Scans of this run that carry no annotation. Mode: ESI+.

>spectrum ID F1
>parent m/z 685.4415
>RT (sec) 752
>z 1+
| peak_mz | RA |
| :--- | :--- |
| 105.963 | 5 |
| 123.041 | 26 |
| 137.057 | 11 |
| 148.177 | 5 |
| 181.084 | 10 |
| 193.084 | 6 |
| 195.099 | 8 |
| 197.077 | 5 |
| 447.330 | 6 |
| 685.438 | 100 |

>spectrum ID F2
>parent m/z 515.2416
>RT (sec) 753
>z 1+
| peak_mz | RA |
| :--- | :--- |
| 123.042 | 100 |
| 137.057 | 50 |
| 175.034 | 20 |
| 181.084 | 21 |
| 193.084 | 17 |
| 195.099 | 19 |
| 197.079 | 30 |
| 237.110 | 44 |
| 311.146 | 19 |
| 515.240 | 27 |

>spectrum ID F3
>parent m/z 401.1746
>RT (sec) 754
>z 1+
| peak_mz | RA |
| :--- | :--- |
| 121.062 | 11 |
| 123.042 | 100 |
| 137.057 | 50 |
| 179.068 | 18 |
| 197.078 | 37 |
| 211.093 | 23 |
| 253.105 | 10 |
| 271.115 | 26 |
| 327.141 | 12 |
| 401.170 | 26 |

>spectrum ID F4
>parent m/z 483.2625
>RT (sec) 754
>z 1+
| peak_mz | RA |
| :--- | :--- |
| 121.062 | 15 |
| 123.042 | 100 |
| 137.057 | 35 |
| 179.068 | 30 |
| 181.083 | 38 |
| 193.083 | 21 |
| 195.099 | 30 |
| 235.130 | 15 |
| 237.110 | 62 |
| 295.152 | 38 |

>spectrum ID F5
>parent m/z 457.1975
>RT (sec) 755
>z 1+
| peak_mz | RA |
| :--- | :--- |
| 121.063 | 19 |
| 123.042 | 100 |
| 137.057 | 69 |
| 179.069 | 15 |
| 181.084 | 12 |
| 193.084 | 14 |
| 195.098 | 14 |
| 197.078 | 20 |
| 237.110 | 11 |
| 253.105 | 13 |

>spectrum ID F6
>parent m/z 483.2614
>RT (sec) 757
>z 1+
| peak_mz | RA |
| :--- | :--- |
| 121.062 | 19 |
| 123.042 | 100 |
| 137.057 | 27 |
| 179.068 | 18 |
| 181.083 | 31 |
| 195.099 | 31 |
| 237.110 | 68 |
| 251.125 | 17 |
| 295.152 | 45 |
| 483.256 | 60 |

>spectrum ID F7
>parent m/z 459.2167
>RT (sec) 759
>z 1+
| peak_mz | RA |
| :--- | :--- |
| 123.042 | 100 |
| 137.058 | 47 |
| 181.084 | 23 |
| 193.084 | 15 |
| 197.079 | 36 |
| 211.094 | 15 |
| 237.109 | 34 |
| 271.115 | 14 |
| 311.147 | 18 |
| 459.217 | 36 |

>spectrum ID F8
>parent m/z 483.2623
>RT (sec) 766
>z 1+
| peak_mz | RA |
| :--- | :--- |
| 123.042 | 100 |
| 137.058 | 34 |
| 179.068 | 18 |
| 181.083 | 32 |
| 193.084 | 19 |
| 195.100 | 27 |
| 237.110 | 54 |
| 251.126 | 17 |
| 295.151 | 46 |
| 483.258 | 69 |

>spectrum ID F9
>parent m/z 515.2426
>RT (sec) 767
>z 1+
| peak_mz | RA |
| :--- | :--- |
| 123.042 | 100 |
| 137.057 | 49 |
| 175.034 | 23 |
| 179.068 | 26 |
| 181.083 | 28 |
| 195.099 | 21 |
| 197.079 | 34 |
| 237.110 | 42 |
| 325.163 | 16 |
| 515.248 | 20 |

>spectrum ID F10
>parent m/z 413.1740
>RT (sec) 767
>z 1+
| peak_mz | RA |
| :--- | :--- |
| 123.042 | 100 |
| 137.057 | 35 |
| 179.068 | 18 |
| 193.084 | 16 |
| 209.078 | 96 |
| 223.094 | 55 |
| 237.110 | 19 |
| 251.088 | 21 |
| 283.115 | 35 |
| 413.169 | 48 |

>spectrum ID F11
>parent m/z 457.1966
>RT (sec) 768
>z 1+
| peak_mz | RA |
| :--- | :--- |
| 121.063 | 20 |
| 123.042 | 100 |
| 137.057 | 71 |
| 179.068 | 20 |
| 193.084 | 15 |
| 197.078 | 25 |
| 237.110 | 15 |
| 253.105 | 17 |
| 267.122 | 15 |
| 327.141 | 13 |

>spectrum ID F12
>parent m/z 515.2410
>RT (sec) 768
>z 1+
| peak_mz | RA |
| :--- | :--- |
| 123.042 | 100 |
| 137.057 | 40 |
| 175.034 | 19 |
| 179.068 | 17 |
| 181.083 | 23 |
| 195.099 | 16 |
| 197.079 | 18 |
| 237.110 | 31 |
| 251.125 | 14 |
| 515.241 | 30 |

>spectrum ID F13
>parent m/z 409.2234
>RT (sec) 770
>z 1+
| peak_mz | RA |
| :--- | :--- |
| 123.042 | 35 |
| 177.088 | 18 |
| 179.068 | 45 |
| 193.084 | 16 |
| 195.099 | 19 |
| 223.094 | 18 |
| 237.110 | 81 |
| 291.156 | 13 |
| 351.177 | 27 |
| 409.221 | 100 |

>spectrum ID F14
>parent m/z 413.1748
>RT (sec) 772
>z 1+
| peak_mz | RA |
| :--- | :--- |
| 123.042 | 100 |
| 137.057 | 29 |
| 179.068 | 18 |
| 193.083 | 16 |
| 197.079 | 16 |
| 209.078 | 76 |
| 223.094 | 46 |
| 237.110 | 15 |
| 283.116 | 35 |
| 413.170 | 38 |

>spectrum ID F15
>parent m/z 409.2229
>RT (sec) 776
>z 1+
| peak_mz | RA |
| :--- | :--- |
| 123.042 | 40 |
| 179.068 | 40 |
| 179.104 | 17 |
| 181.084 | 14 |
| 195.099 | 19 |
| 223.095 | 15 |
| 237.110 | 86 |
| 295.151 | 13 |
| 351.178 | 26 |
| 409.222 | 100 |

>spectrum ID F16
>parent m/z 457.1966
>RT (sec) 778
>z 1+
| peak_mz | RA |
| :--- | :--- |
| 121.062 | 24 |
| 123.042 | 100 |
| 137.057 | 69 |
| 179.068 | 17 |
| 181.083 | 16 |
| 193.084 | 22 |
| 195.099 | 16 |
| 197.079 | 34 |
| 237.110 | 14 |
| 253.104 | 18 |

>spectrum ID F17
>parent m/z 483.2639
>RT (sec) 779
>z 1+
| peak_mz | RA |
| :--- | :--- |
| 123.042 | 100 |
| 137.057 | 30 |
| 179.068 | 28 |
| 181.083 | 35 |
| 193.083 | 21 |
| 195.099 | 39 |
| 235.131 | 16 |
| 237.110 | 63 |
| 251.126 | 19 |
| 295.152 | 58 |

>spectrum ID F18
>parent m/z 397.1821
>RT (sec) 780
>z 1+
| peak_mz | RA |
| :--- | :--- |
| 123.042 | 59 |
| 137.057 | 21 |
| 179.069 | 11 |
| 181.083 | 9 |
| 193.083 | 30 |
| 207.099 | 23 |
| 209.078 | 100 |
| 237.109 | 48 |
| 267.120 | 28 |
| 397.181 | 93 |

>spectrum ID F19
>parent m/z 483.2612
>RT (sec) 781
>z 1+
| peak_mz | RA |
| :--- | :--- |
| 123.042 | 100 |
| 137.057 | 40 |
| 179.068 | 26 |
| 181.083 | 31 |
| 193.083 | 21 |
| 195.099 | 35 |
| 209.079 | 17 |
| 237.110 | 67 |
| 251.126 | 19 |
| 295.151 | 40 |

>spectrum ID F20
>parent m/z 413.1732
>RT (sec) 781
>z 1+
| peak_mz | RA |
| :--- | :--- |
| 121.063 | 12 |
| 123.042 | 100 |
| 137.057 | 23 |
| 179.068 | 15 |
| 193.083 | 16 |
| 197.078 | 16 |
| 209.078 | 66 |
| 223.095 | 46 |
| 283.115 | 29 |
| 413.169 | 38 |

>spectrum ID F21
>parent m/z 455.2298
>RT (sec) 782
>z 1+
| peak_mz | RA |
| :--- | :--- |
| 123.042 | 100 |
| 137.057 | 31 |
| 179.068 | 22 |
| 193.084 | 33 |
| 195.099 | 22 |
| 209.078 | 65 |
| 237.110 | 41 |
| 267.120 | 39 |
| 295.151 | 25 |
| 325.163 | 27 |

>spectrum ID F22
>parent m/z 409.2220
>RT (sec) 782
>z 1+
| peak_mz | RA |
| :--- | :--- |
| 123.042 | 33 |
| 177.088 | 16 |
| 179.068 | 41 |
| 179.104 | 12 |
| 193.084 | 12 |
| 195.099 | 20 |
| 223.095 | 12 |
| 237.110 | 78 |
| 351.178 | 24 |
| 409.221 | 100 |

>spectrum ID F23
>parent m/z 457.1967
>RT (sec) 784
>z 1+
| peak_mz | RA |
| :--- | :--- |
| 121.062 | 19 |
| 123.042 | 100 |
| 137.057 | 76 |
| 179.068 | 14 |
| 181.084 | 14 |
| 193.084 | 15 |
| 195.099 | 15 |
| 197.078 | 24 |
| 253.104 | 12 |
| 267.120 | 12 |

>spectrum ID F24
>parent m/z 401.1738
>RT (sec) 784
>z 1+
| peak_mz | RA |
| :--- | :--- |
| 121.062 | 10 |
| 123.042 | 100 |
| 137.057 | 59 |
| 179.068 | 14 |
| 181.083 | 12 |
| 197.078 | 42 |
| 211.094 | 21 |
| 253.105 | 12 |
| 271.116 | 21 |
| 401.170 | 23 |

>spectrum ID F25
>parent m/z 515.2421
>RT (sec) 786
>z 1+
| peak_mz | RA |
| :--- | :--- |
| 121.062 | 13 |
| 123.042 | 100 |
| 137.057 | 42 |
| 175.034 | 20 |
| 179.068 | 18 |
| 181.083 | 23 |
| 195.099 | 13 |
| 197.078 | 21 |
| 237.110 | 31 |
| 515.239 | 27 |

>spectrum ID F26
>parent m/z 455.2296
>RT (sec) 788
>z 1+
| peak_mz | RA |
| :--- | :--- |
| 123.042 | 100 |
| 137.057 | 37 |
| 181.084 | 25 |
| 193.083 | 39 |
| 209.078 | 71 |
| 237.110 | 57 |
| 251.125 | 23 |
| 267.120 | 40 |
| 295.151 | 41 |
| 325.163 | 26 |

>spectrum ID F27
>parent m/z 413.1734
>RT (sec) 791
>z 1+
| peak_mz | RA |
| :--- | :--- |
| 123.042 | 100 |
| 137.057 | 27 |
| 179.068 | 16 |
| 181.084 | 14 |
| 209.079 | 75 |
| 223.094 | 52 |
| 251.089 | 16 |
| 253.105 | 15 |
| 283.115 | 25 |
| 413.171 | 36 |

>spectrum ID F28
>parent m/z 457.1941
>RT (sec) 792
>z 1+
| peak_mz | RA |
| :--- | :--- |
| 121.062 | 21 |
| 123.042 | 100 |
| 137.057 | 65 |
| 179.069 | 14 |
| 181.083 | 15 |
| 193.084 | 14 |
| 195.099 | 12 |
| 197.078 | 25 |
| 237.110 | 15 |
| 253.105 | 11 |

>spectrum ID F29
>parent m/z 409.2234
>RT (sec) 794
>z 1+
| peak_mz | RA |
| :--- | :--- |
| 123.042 | 39 |
| 137.057 | 15 |
| 177.089 | 17 |
| 179.068 | 39 |
| 193.084 | 15 |
| 195.099 | 17 |
| 223.093 | 15 |
| 237.110 | 73 |
| 351.179 | 23 |
| 409.223 | 100 |

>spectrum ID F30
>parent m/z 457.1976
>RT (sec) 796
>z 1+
| peak_mz | RA |
| :--- | :--- |
| 121.063 | 21 |
| 123.042 | 100 |
| 137.057 | 78 |
| 181.084 | 19 |
| 193.083 | 14 |
| 195.099 | 13 |
| 197.078 | 26 |
| 237.110 | 17 |
| 253.104 | 15 |
| 267.121 | 14 |

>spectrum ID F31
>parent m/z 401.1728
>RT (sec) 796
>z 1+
| peak_mz | RA |
| :--- | :--- |
| 121.063 | 12 |
| 123.042 | 100 |
| 137.057 | 64 |
| 179.068 | 17 |
| 197.078 | 42 |
| 211.095 | 26 |
| 253.105 | 12 |
| 271.114 | 24 |
| 327.142 | 12 |
| 401.171 | 28 |

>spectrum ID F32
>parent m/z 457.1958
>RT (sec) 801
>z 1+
| peak_mz | RA |
| :--- | :--- |
| 121.062 | 22 |
| 123.042 | 100 |
| 137.057 | 80 |
| 179.068 | 17 |
| 181.083 | 16 |
| 193.084 | 14 |
| 197.079 | 27 |
| 237.110 | 16 |
| 253.105 | 15 |
| 267.121 | 14 |

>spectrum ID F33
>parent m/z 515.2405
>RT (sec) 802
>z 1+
| peak_mz | RA |
| :--- | :--- |
| 121.063 | 14 |
| 123.042 | 100 |
| 137.057 | 48 |
| 175.034 | 22 |
| 179.068 | 16 |
| 181.083 | 18 |
| 193.083 | 15 |
| 195.099 | 20 |
| 197.078 | 28 |
| 237.110 | 27 |

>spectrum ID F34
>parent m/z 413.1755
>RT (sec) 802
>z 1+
| peak_mz | RA |
| :--- | :--- |
| 121.062 | 17 |
| 123.042 | 100 |
| 137.057 | 32 |
| 179.068 | 18 |
| 181.084 | 15 |
| 197.078 | 14 |
| 209.078 | 71 |
| 223.094 | 53 |
| 237.110 | 14 |
| 283.116 | 35 |

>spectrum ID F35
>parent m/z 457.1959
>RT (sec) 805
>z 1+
| peak_mz | RA |
| :--- | :--- |
| 121.062 | 18 |
| 123.042 | 100 |
| 137.057 | 69 |
| 179.068 | 20 |
| 181.084 | 14 |
| 193.084 | 15 |
| 195.099 | 11 |
| 197.079 | 24 |
| 237.110 | 17 |
| 327.141 | 12 |

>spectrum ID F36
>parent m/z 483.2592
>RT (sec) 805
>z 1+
| peak_mz | RA |
| :--- | :--- |
| 123.042 | 100 |
| 137.057 | 36 |
| 179.068 | 26 |
| 181.084 | 34 |
| 193.084 | 22 |
| 195.099 | 34 |
| 237.110 | 67 |
| 295.151 | 49 |
| 311.146 | 21 |
| 483.258 | 61 |

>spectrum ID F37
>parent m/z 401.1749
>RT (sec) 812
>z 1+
| peak_mz | RA |
| :--- | :--- |
| 121.062 | 15 |
| 123.042 | 100 |
| 137.057 | 60 |
| 179.068 | 14 |
| 195.099 | 11 |
| 197.078 | 37 |
| 211.094 | 29 |
| 253.104 | 15 |
| 271.116 | 22 |
| 401.169 | 27 |

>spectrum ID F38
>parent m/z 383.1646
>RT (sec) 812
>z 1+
| peak_mz | RA |
| :--- | :--- |
| 121.062 | 37 |
| 123.042 | 100 |
| 137.057 | 65 |
| 179.068 | 25 |
| 193.083 | 15 |
| 195.099 | 19 |
| 237.110 | 31 |
| 253.105 | 33 |
| 295.151 | 23 |
| 383.166 | 39 |

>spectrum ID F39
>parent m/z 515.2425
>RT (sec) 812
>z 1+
| peak_mz | RA |
| :--- | :--- |
| 123.042 | 100 |
| 137.057 | 44 |
| 175.034 | 16 |
| 179.068 | 18 |
| 181.083 | 25 |
| 193.083 | 16 |
| 195.099 | 20 |
| 197.079 | 24 |
| 237.110 | 36 |
| 515.248 | 14 |

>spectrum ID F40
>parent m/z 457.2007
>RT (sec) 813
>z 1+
| peak_mz | RA |
| :--- | :--- |
| 121.063 | 23 |
| 123.042 | 100 |
| 137.057 | 74 |
| 179.068 | 16 |
| 181.083 | 17 |
| 193.084 | 17 |
| 197.078 | 29 |
| 237.110 | 16 |
| 267.120 | 14 |
| 457.198 | 12 |

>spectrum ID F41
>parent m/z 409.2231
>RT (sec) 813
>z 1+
| peak_mz | RA |
| :--- | :--- |
| 123.042 | 44 |
| 137.058 | 14 |
| 177.089 | 14 |
| 179.068 | 35 |
| 179.104 | 16 |
| 195.099 | 22 |
| 223.094 | 13 |
| 237.110 | 89 |
| 351.179 | 24 |
| 409.222 | 100 |

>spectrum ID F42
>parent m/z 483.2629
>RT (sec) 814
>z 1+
| peak_mz | RA |
| :--- | :--- |
| 123.042 | 100 |
| 137.057 | 36 |
| 179.068 | 29 |
| 181.084 | 28 |
| 193.084 | 20 |
| 195.099 | 29 |
| 237.110 | 67 |
| 251.125 | 20 |
| 295.151 | 37 |
| 483.256 | 51 |

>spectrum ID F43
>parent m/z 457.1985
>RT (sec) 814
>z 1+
| peak_mz | RA |
| :--- | :--- |
| 121.062 | 21 |
| 123.042 | 100 |
| 137.057 | 77 |
| 181.083 | 14 |
| 193.083 | 12 |
| 195.099 | 12 |
| 197.079 | 24 |
| 237.110 | 15 |
| 267.120 | 12 |
| 327.142 | 14 |

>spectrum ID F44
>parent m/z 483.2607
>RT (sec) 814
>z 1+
| peak_mz | RA |
| :--- | :--- |
| 121.062 | 18 |
| 123.042 | 100 |
| 137.058 | 31 |
| 179.068 | 24 |
| 181.084 | 30 |
| 195.099 | 30 |
| 237.110 | 62 |
| 251.125 | 21 |
| 295.151 | 39 |
| 483.255 | 65 |

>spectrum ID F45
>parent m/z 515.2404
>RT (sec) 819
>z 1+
| peak_mz | RA |
| :--- | :--- |
| 123.042 | 100 |
| 137.057 | 44 |
| 175.034 | 18 |
| 179.068 | 18 |
| 181.084 | 22 |
| 195.100 | 14 |
| 197.078 | 27 |
| 237.110 | 29 |
| 325.162 | 14 |
| 515.239 | 23 |

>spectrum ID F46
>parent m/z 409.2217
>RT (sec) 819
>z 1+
| peak_mz | RA |
| :--- | :--- |
| 123.042 | 36 |
| 177.089 | 16 |
| 179.068 | 31 |
| 179.104 | 15 |
| 193.084 | 12 |
| 195.100 | 20 |
| 223.094 | 13 |
| 237.110 | 78 |
| 351.178 | 29 |
| 409.222 | 100 |

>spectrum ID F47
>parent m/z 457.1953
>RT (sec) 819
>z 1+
| peak_mz | RA |
| :--- | :--- |
| 121.063 | 21 |
| 123.042 | 100 |
| 137.057 | 83 |
| 165.053 | 14 |
| 179.068 | 15 |
| 181.084 | 16 |
| 193.083 | 16 |
| 197.079 | 26 |
| 237.110 | 18 |
| 253.103 | 16 |

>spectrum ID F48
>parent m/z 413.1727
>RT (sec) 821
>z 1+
| peak_mz | RA |
| :--- | :--- |
| 121.062 | 16 |
| 123.042 | 100 |
| 137.058 | 27 |
| 179.068 | 16 |
| 181.084 | 11 |
| 209.078 | 75 |
| 223.094 | 47 |
| 253.105 | 12 |
| 283.117 | 31 |
| 413.168 | 37 |

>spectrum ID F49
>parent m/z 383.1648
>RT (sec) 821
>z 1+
| peak_mz | RA |
| :--- | :--- |
| 121.062 | 41 |
| 123.042 | 100 |
| 137.057 | 78 |
| 179.068 | 27 |
| 181.084 | 21 |
| 195.099 | 21 |
| 237.110 | 40 |
| 253.105 | 35 |
| 295.152 | 19 |
| 383.166 | 35 |

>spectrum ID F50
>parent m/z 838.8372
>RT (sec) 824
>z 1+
| peak_mz | RA |
| :--- | :--- |
| 90.977 | 28 |
| 158.964 | 44 |
| 226.952 | 100 |
| 294.939 | 5 |
| 362.926 | 26 |
| 430.914 | 22 |
| 498.902 | 2 |

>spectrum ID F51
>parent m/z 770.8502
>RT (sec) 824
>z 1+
| peak_mz | RA |
| :--- | :--- |
| 90.977 | 34 |
| 158.964 | 47 |
| 226.952 | 100 |
| 294.939 | 4 |
| 362.926 | 20 |
| 430.914 | 10 |

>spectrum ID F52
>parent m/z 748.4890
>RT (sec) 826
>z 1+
| peak_mz | RA |
| :--- | :--- |
| 90.977 | 14 |
| 124.937 | 8 |
| 142.948 | 6 |
| 167.980 | 26 |
| 176.993 | 6 |
| 262.923 | 20 |
| 330.908 | 8 |
| 401.013 | 7 |
| 492.246 | 9 |
| 748.486 | 100 |

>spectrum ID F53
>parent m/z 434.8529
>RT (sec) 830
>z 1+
| peak_mz | RA |
| :--- | :--- |
| 86.000 | 2 |
| 90.977 | 100 |
| 220.912 | 3 |
| 220.934 | 87 |
| 288.921 | 42 |

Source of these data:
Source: Escherichia coli
Mass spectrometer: Q Exactive
Preparation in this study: Extracts of bacterial cultures analysed by LC-MS/MS on a Q Exactive for feature-based molecular networking.
Strain: Nissle
Dataset: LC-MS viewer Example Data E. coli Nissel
